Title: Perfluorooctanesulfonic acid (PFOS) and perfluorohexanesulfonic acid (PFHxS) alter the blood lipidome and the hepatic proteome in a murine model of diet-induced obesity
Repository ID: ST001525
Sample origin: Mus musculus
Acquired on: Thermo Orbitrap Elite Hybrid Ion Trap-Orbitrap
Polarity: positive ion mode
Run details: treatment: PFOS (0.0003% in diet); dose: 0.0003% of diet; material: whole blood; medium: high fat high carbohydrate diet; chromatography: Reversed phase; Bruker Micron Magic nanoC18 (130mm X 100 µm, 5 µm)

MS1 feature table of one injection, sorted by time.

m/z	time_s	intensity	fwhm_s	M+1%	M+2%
460.197	2266	1.4e3	74	-	-
704.192	2266	1.2e3	28	-	-
705.190	2266	1.0e3	31	-	-
834.598	2266	8.4e2	23	-	-
685.302	2269	1.1e4	9	-	-
496.200	2269	6.7e3	58	30	-
1186.306	2269	2.8e3	72	110	81
1185.305	2269	2.3e3	90	-	-
393.261	2269	2.1e3	113	-	-
812.613	2269	1.4e3	43	-	-
672.427	2269	1.3e3	15	-	-
655.314	2269	1.3e3	165	-	-
508.282	2269	1.1e3	23	-	-
512.195	2269	1.1e3	22	-	-
637.146	2269	1.0e3	21	-	-
652.144	2269	9.1e2	43	-	-
367.070	2269	8.8e2	57	-	-
567.067	2269	8.5e2	25	-	-
711.126	2269	8.1e2	25	-	-
702.939	2272	2.6e3	73	-	-
762.591	2272	2.6e3	197	-	-
764.521	2272	2.5e3	191	47	-
436.282	2272	2.2e3	26	-	-
703.212	2272	2.0e3	204	-	-
1262.324	2272	1.7e3	26	-	-
507.065	2272	1.6e3	274	-	-
476.274	2272	1.5e3	30	-	-
716.453	2272	1.5e3	35	-	-
1114.286	2272	1.4e3	80	-	-
694.441	2272	1.4e3	27	77	-
493.013	2272	1.4e3	175	-	-
566.052	2272	1.3e3	207	-	-
764.195	2272	1.2e3	229	-	-
539.146	2272	1.2e3	25	-	-
668.176	2272	1.2e3	11	-	-
1220.343	2272	1.2e3	49	97	-
567.049	2272	9.0e2	16	-	-
367.992	2275	1.3e4	207	-	-
812.520	2275	4.0e3	205	-	-
491.035	2275	3.1e3	299	-	-
622.406	2275	1.8e3	160	-	-
454.292	2276	2.5e3	42	-	-
619.096	2276	2.5e3	214	54	-
369.989	2276	1.8e3	213	-	-
1259.325	2276	1.4e3	110	-	-
361.031	2276	1.3e3	29	-	-
739.649	2276	1.1e3	75	-	-
442.011	2276	8.7e2	23	-	-
494.324	2278	1.4e3	37	-	-
367.245	2278	1.1e3	34	-	-
533.115	2278	8.3e2	41	-	-
430.888	2280	1.0e4	12	-	-
432.885	2280	7.7e3	10	-	-
457.099	2280	5.9e3	136	24	-
434.882	2280	3.2e3	9	-	-
706.536	2280	1.9e3	211	-	-
549.073	2280	1.6e3	112	-	-
448.342	2280	1.1e3	21	-	-
355.532	2280	1.1e3	33	-	-
998.287	2280	8.5e2	40	-	-
480.157	2286	3.0e3	60	-	-
419.038	2286	9.6e2	10	-	-
999.287	2286	8.7e2	17	-	-
469.312	2289	1.2e3	43	-	-
459.096	2289	1.0e3	41	-	-
399.075	2289	9.6e2	19	-	-
402.988	2289	9.5e2	31	-	-
464.131	2290	7.5e3	73	-	-
812.608	2290	1.7e3	156	-	-
383.026	2290	1.7e3	154	-	-
503.147	2294	2.6e3	28	42	-
450.298	2294	2.0e3	65	-	-
354.609	2294	1.2e3	43	-	-
595.154	2294	9.5e2	18	-	-
813.682	2295	1.4e3	203	-	-
355.475	2295	1.1e3	36	-	-
631.191	2295	9.7e2	23	-	-
810.599	2297	1.3e4	196	57	-
489.106	2297	1.2e4	65	17	-
734.567	2297	1.0e4	216	45	-
786.599	2297	9.6e3	233	51	-
703.572	2297	8.4e3	201	40	-
784.584	2297	8.4e3	245	56	-
771.338	2297	6.3e3	8	-	-
808.583	2297	5.6e3	189	60	-
465.127	2297	5.0e3	77	-	-
658.411	2297	4.2e3	31	52	-
468.308	2297	4.0e3	40	-	-
732.552	2297	3.7e3	231	-	-
813.524	2297	2.9e3	148	-	-
378.119	2297	2.9e3	17	-	-
738.645	2297	2.7e3	198	-	-
814.630	2297	2.5e3	193	-	-
746.463	2297	2.4e3	34	77	-
680.926	2297	2.1e3	65	-	-
470.087	2297	2.1e3	85	-	-
614.385	2297	2.0e3	39	-	-
785.651	2297	1.7e3	183	-	-
800.181	2297	1.6e3	47	-	-
636.900	2297	1.6e3	67	-	-
677.394	2297	1.5e3	46	-	-
567.349	2297	1.4e3	29	-	-
611.375	2297	1.4e3	21	-	-
493.031	2297	1.3e3	89	-	-
605.422	2297	1.2e3	27	-	-
768.478	2297	1.2e3	50	100	-
354.640	2297	1.1e3	22	-	-
832.581	2297	1.0e3	69	-	-
834.599	2297	9.9e2	37	-	-
441.298	2297	9.8e2	41	-	-
640.071	2297	9.6e2	36	-	-
763.602	2297	9.4e2	80	-	-
710.166	2297	8.7e2	28	-	-
417.039	2300	5.1e3	30	-	-
702.438	2300	3.3e3	46	-	-
399.326	2300	9.8e2	30	-	-
354.630	2300	9.7e2	30	-	-
404.943	2300	9.4e2	64	-	-
711.281	2302	1.1e4	11	36	-
689.299	2302	3.0e3	11	-	-
724.451	2302	2.7e3	66	92	-
427.089	2302	1.7e3	150	-	-
365.266	2302	1.2e3	19	-	-
385.274	2305	6.5e3	17	30	-
754.615	2305	1.9e3	202	-	-
367.085	2305	1.7e3	28	-	-
405.961	2305	1.7e3	208	-	-
474.076	2305	1.5e3	131	-	-
425.267	2305	1.4e3	103	-	-
604.537	2305	1.1e3	16	-	-
639.406	2305	9.8e2	91	-	-
429.219	2308	1.3e4	47	29	-
462.213	2308	5.2e3	24	29	-
487.351	2308	3.1e3	30	29	-
491.085	2308	1.5e3	51	-	-
469.342	2308	1.3e3	31	-	-
523.323	2308	1.0e3	26	-	-
680.424	2312	2.6e3	73	-	-
636.398	2312	2.1e3	72	-	-
473.344	2312	1.9e3	55	-	-
592.373	2312	1.5e3	62	-	-
517.370	2312	1.5e3	140	-	-
420.030	2312	1.2e3	24	-	-
614.887	2312	1.1e3	52	-	-
471.077	2312	9.6e2	14	-	-
424.264	2314	2.6e3	51	-	-
480.308	2314	2.5e3	30	-	-
402.300	2314	1.6e3	22	-	-
466.128	2314	1.3e3	132	-	-
565.105	2314	1.2e3	63	-	-
369.279	2314	9.0e2	23	-	-
361.272	2316	4.8e3	14	22	-
524.273	2316	3.3e3	19	-	-
503.295	2316	2.5e3	36	-	-
561.396	2316	1.1e3	86	-	-
381.101	2317	1.2e4	16	16	9
530.322	2317	1.1e3	16	-	-
747.449	2317	9.4e2	14	-	-
462.297	2317	8.6e2	11	-	-
397.042	2320	1.2e4	14	17	14
398.078	2320	1.8e3	46	-	-
623.502	2320	1.5e3	215	-	-
399.075	2320	1.4e3	54	-	-
354.653	2320	1.4e3	21	-	-
355.495	2320	1.3e3	11	-	-
517.102	2320	1.2e3	75	-	-
441.239	2320	9.1e2	16	-	-
545.078	2322	6.8e3	171	38	-
639.087	2322	3.1e3	98	43	-
429.318	2322	2.6e3	56	-	-
425.288	2322	2.5e3	55	-	-
485.360	2322	1.4e3	65	-	-
354.805	2322	1.3e3	47	-	-
815.633	2322	1.3e3	268	-	-
711.126	2322	1.3e3	209	-	-
383.063	2322	9.3e2	43	-	-
526.328	2324	6.1e3	35	40	-
526.291	2324	4.6e3	16	29	-
455.065	2324	2.1e3	65	-	-
469.148	2324	2.1e3	43	-	-
508.281	2324	1.9e3	10	-	-
548.273	2324	1.6e3	59	-	-
492.034	2324	1.2e3	193	-	-
355.516	2324	1.2e3	93	-	-
530.139	2324	1.1e3	123	-	-
364.261	2324	1.1e3	149	-	-
354.638	2324	9.5e2	16	-	-
507.101	2324	9.4e2	14	-	-
582.368	2324	8.5e2	10	-	-
544.338	2326	1.3e4	37	-	-
395.099	2326	3.5e3	100	27	-
790.621	2326	2.2e3	184	-	-
762.597	2326	1.8e3	40	-	-
354.703	2326	1.3e3	21	-	-
455.120	2328	1.2e4	47	24	16
460.951	2328	7.7e3	268	-	-
404.961	2328	5.2e3	265	-	-
566.320	2328	2.6e3	34	-	-
535.969	2328	2.3e3	254	-	-
797.318	2328	2.0e3	8	-	-
478.997	2328	1.4e3	235	-	-
361.060	2328	1.0e3	49	-	-
506.086	2329	3.7e3	268	-	-
778.228	2329	1.8e3	265	-	-
355.397	2329	1.1e3	24	-	-
604.536	2329	8.7e2	19	-	-
762.197	2332	5.3e3	265	-	-
473.076	2332	4.8e3	114	-	-
607.114	2332	1.8e3	185	-	-
631.191	2332	1.0e3	149	-	-
455.350	2332	1.0e3	45	-	-
563.088	2335	1.0e4	123	38	20
547.075	2335	1.8e3	191	-	-
523.096	2335	9.4e2	44	-	-
573.164	2335	8.9e2	19	-	-
533.115	2335	8.6e2	19	-	-
502.292	2337	8.3e3	39	-	-
420.992	2337	3.6e3	232	31	-
484.282	2337	3.1e3	17	-	-
499.127	2337	8.1e2	33	-	-
417.017	2341	2.5e3	43	-	-
403.018	2341	1.9e3	294	-	-
499.146	2341	1.1e3	52	-	-
355.334	2345	1.6e3	148	-	-
354.625	2345	1.2e3	57	-	-
784.185	2345	9.1e2	95	-	-
626.038	2345	8.5e2	30	-	-
380.135	2346	6.6e3	10	-	-
768.152	2346	1.9e3	139	-	-
429.298	2346	1.3e3	34	-	-
398.081	2346	1.3e3	15	-	-
575.411	2346	1.1e3	137	-	-
401.021	2348	7.0e3	300	29	-
462.948	2348	2.1e3	254	-	-
783.165	2348	1.4e3	182	-	-
421.233	2351	1.2e4	11	-	-
399.251	2351	9.9e3	11	-	-
599.114	2351	5.6e3	11	-	-
365.135	2351	4.3e3	18	-	-
494.324	2351	3.5e3	33	29	-
713.443	2351	2.3e3	15	-	-
671.502	2351	1.4e3	128	-	-
354.711	2351	1.1e3	32	-	-
610.985	2351	9.4e2	167	-	-
494.185	2351	9.3e2	27	-	-
469.136	2351	8.3e2	32	-	-
760.199	2356	1.1e4	269	-	-
669.417	2356	6.2e3	11	34	-
620.435	2356	3.1e3	14	-	-
476.313	2356	2.2e3	53	-	-
489.339	2356	2.1e3	16	-	-
404.979	2356	2.1e3	294	-	-
354.680	2356	1.3e3	46	-	-
404.944	2356	1.1e3	62	-	-
639.106	2356	8.3e2	22	-	-
581.364	2359	1.3e4	14	39	-
625.390	2359	1.0e4	17	34	-
568.338	2359	6.7e3	47	33	-
445.313	2359	4.4e3	14	-	-
576.410	2359	3.0e3	14	-	-
603.408	2359	2.9e3	14	-	-
559.382	2359	2.8e3	14	-	-
402.988	2359	1.7e3	44	-	-
468.104	2359	1.4e3	33	-	-
355.504	2359	1.3e3	34	-	-
354.575	2359	9.2e2	25	-	-
431.069	2363	8.8e3	57	-	-
401.288	2363	6.1e3	17	-	-
463.266	2363	4.9e3	13	-	-
357.259	2363	2.8e3	14	-	-
515.356	2363	2.4e3	13	-	-
383.128	2363	1.9e3	14	-	-
460.197	2363	1.5e3	88	-	-
375.214	2366	9.1e3	14	-	-
851.250	2366	4.4e3	252	-	-
471.331	2366	1.8e3	11	-	-
354.635	2369	1.2e3	80	-	-
427.306	2369	1.0e3	19	-	-
355.553	2369	8.6e2	24	-	-
741.193	2370	1.3e4	24	60	41
396.068	2370	2.4e3	17	-	-
395.119	2370	1.4e3	25	-	-
354.666	2370	1.1e3	44	-	-
550.328	2373	2.1e3	50	-	-
354.704	2373	1.3e3	29	-	-
355.489	2373	1.2e3	22	-	-
355.465	2373	1.1e3	12	-	-
355.378	2373	1.0e3	70	-	-
365.320	2376	1.3e3	22	-	-
354.769	2376	1.0e3	16	-	-
503.332	2376	8.6e2	19	-	-
426.359	2380	3.4e3	87	-	-
443.334	2380	2.3e3	114	-	-
603.155	2380	1.6e3	77	-	-
478.208	2380	1.5e3	57	-	-
531.385	2380	1.5e3	133	-	-
399.075	2380	1.3e3	38	-	-
367.070	2380	1.1e3	78	-	-
354.676	2380	1.1e3	10	-	-
413.267	2380	9.7e2	16	-	-
857.183	2380	9.2e2	62	-	-
397.078	2381	8.1e3	42	-	-
765.154	2381	7.6e3	236	68	-
531.117	2381	4.5e3	221	35	22
781.186	2381	4.2e3	211	-	-
520.338	2381	3.9e3	39	31	-
439.125	2381	1.6e3	41	-	-
354.624	2381	1.1e3	39	-	-
383.243	2381	9.9e2	26	-	-
567.050	2381	9.5e2	89	-	-
854.247	2381	8.9e2	103	-	-
364.082	2383	2.8e3	18	-	-
502.328	2383	2.3e3	44	-	-
783.185	2383	1.9e3	257	-	-
487.360	2383	1.8e3	107	-	-
354.670	2383	1.2e3	36	-	-
479.351	2383	1.0e3	10	-	-
355.420	2383	8.4e2	29	-	-
383.063	2383	8.1e2	13	-	-
400.342	2386	3.8e3	114	24	-
638.108	2386	1.7e3	109	-	-
355.535	2386	1.3e3	59	-	-
501.107	2386	1.1e3	124	-	-
361.031	2386	9.4e2	21	-	-
579.292	2388	2.2e3	10	-	-
472.060	2388	1.6e3	50	-	-
621.075	2388	1.4e3	293	-	-
389.305	2388	1.1e3	79	-	-
480.157	2388	9.2e2	18	-	-
354.685	2388	8.2e2	33	-	-
605.135	2392	2.4e3	177	-	-
370.085	2392	1.4e3	159	-	-
355.321	2392	1.4e3	32	-	-
719.404	2392	1.2e3	29	-	-
387.290	2392	1.1e3	26	-	-
850.249	2394	5.7e3	243	-	-
675.378	2394	2.0e3	19	-	-
631.352	2394	1.6e3	19	-	-
713.106	2394	1.3e3	109	-	-
355.330	2394	1.3e3	22	-	-
1005.241	2394	1.1e3	44	-	-
557.172	2394	9.8e2	72	-	-
427.361	2394	9.4e2	50	-	-
835.501	2397	1.5e3	10	-	-
483.151	2397	1.0e3	47	-	-
814.525	2397	9.7e2	21	-	-
619.437	2397	9.4e2	68	-	-
355.398	2397	8.7e2	16	-	-
769.152	2397	8.5e2	113	204	-
747.448	2400	2.3e3	13	-	-
791.474	2400	2.1e3	10	-	-
725.466	2400	1.7e3	17	-	-
1000.286	2400	1.4e3	95	-	-
587.326	2400	1.3e3	14	-	-
443.068	2400	9.0e2	194	-	-
858.184	2400	8.9e2	33	-	-
1081.259	2400	8.8e2	42	-	-
439.203	2400	8.5e2	28	-	-
708.167	2402	3.5e3	268	-	-
703.421	2402	2.2e3	14	-	-
681.440	2402	1.7e3	11	-	-
659.396	2402	1.6e3	15	-	-
494.184	2402	1.6e3	38	-	-
354.649	2402	1.3e3	22	-	-
355.483	2402	1.1e3	41	-	-
733.556	2402	1.1e3	63	-	-
543.155	2402	9.6e2	40	-	-
355.437	2402	8.4e2	35	-	-
998.287	2405	1.6e3	151	-	-
639.106	2405	1.5e3	52	-	-
355.470	2405	1.3e3	44	-	-
812.610	2405	1.1e3	28	-	-
931.223	2405	9.5e2	95	-	-
548.095	2405	9.5e2	27	-	-
767.152	2408	4.1e3	238	-	-
637.107	2408	3.7e3	127	-	-
709.165	2408	2.8e3	209	-	-
858.204	2408	1.9e3	130	43	-
913.192	2408	9.6e2	33	-	-
681.133	2408	9.5e2	93	-	-
641.069	2408	8.5e2	81	-	-
707.167	2409	6.6e3	268	-	-
1073.306	2409	3.3e3	122	95	68
374.102	2409	2.7e3	90	-	-
782.186	2409	2.6e3	263	-	-
1079.260	2409	2.4e3	99	-	-
929.224	2409	1.6e3	141	-	-
355.447	2409	1.2e3	85	-	-
354.667	2409	1.1e3	17	-	-
522.117	2411	3.9e3	37	-	-
702.211	2411	3.3e3	302	-	-
852.247	2411	3.2e3	246	-	-
523.114	2411	3.1e3	19	-	-
763.197	2411	2.7e3	175	-	-
999.287	2411	1.4e3	138	-	-
751.480	2411	1.4e3	7	-	-
402.988	2411	1.4e3	39	-	-
606.136	2411	1.3e3	109	-	-
355.600	2411	9.2e2	49	-	-
1191.303	2411	8.8e2	12	-	-
